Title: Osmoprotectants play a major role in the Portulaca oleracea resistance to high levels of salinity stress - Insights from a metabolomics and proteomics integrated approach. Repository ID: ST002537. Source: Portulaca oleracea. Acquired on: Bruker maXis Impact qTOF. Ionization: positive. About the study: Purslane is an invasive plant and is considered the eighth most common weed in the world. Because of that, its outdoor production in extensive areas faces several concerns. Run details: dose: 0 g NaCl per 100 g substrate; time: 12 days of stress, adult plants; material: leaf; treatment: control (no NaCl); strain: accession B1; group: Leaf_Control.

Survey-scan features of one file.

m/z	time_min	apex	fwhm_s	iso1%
541.2	10.57	1.3e3	2	-
103.1	10.57	1.8e3	55	-
149.0	10.58	1.3e3	3	-
186.0	10.60	1.5e3	16	-
105.0	10.60	1.4e3	8	-
675.3	10.63	1.6e3	2	-
119.1	10.72	1.8e3	9	-
186.0	10.74	1.7e3	4	-
225.1	10.77	1.8e3	12	-
119.1	10.83	1.9e3	3	-
105.0	10.88	1.8e3	16	-
119.1	10.89	1.3e3	3	-
108.5	10.90	2.1e3	25	-
149.0	10.94	1.9e3	39	-
574.3	10.94	1.6e3	3	-
339.1	10.97	3.0e3	5	-
225.1	10.97	1.3e3	3	-
577.2	10.98	2.3e3	4	-
99.5	11.01	1.3e3	4	-
203.0	11.02	2.0e3	23	-
119.1	11.07	1.7e3	11	-
106.0	11.12	1.7e3	8	-
98.0	11.13	1.4e3	4	-
114.0	11.17	1.5e3	3	-
225.1	11.18	1.4e3	2	-
119.1	11.18	1.3e3	7	-
594.3	11.26	2.4e3	3	-
425.2	11.26	2.3e3	5	-
284.1	11.26	1.7e3	3	-
99.5	11.26	1.7e3	12	-
88.0	11.26	1.4e3	12	-
420.2	11.27	2.8e3	5	-
114.0	11.29	1.8e3	3	-
88.0	11.29	1.7e3	6	-
218.0	11.31	1.1e3	1	-
119.1	11.32	1.1e3	2	-
225.1	11.33	1.4e3	4	-
173.2	11.37	3.0e3	6	-
160.0	11.38	1.7e3	42	-
114.0	11.38	1.6e3	11	-
